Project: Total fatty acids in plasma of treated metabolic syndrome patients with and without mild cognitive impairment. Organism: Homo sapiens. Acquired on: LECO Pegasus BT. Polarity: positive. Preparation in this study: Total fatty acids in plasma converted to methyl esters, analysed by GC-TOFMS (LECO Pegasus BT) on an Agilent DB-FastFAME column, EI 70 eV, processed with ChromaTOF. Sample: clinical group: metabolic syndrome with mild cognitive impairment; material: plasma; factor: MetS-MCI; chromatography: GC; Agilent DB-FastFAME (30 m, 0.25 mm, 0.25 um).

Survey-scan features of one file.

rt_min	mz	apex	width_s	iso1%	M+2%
10.79	74.015	1.0e2	170	-	-
18.92	79.054	7.1e3	19	-	-
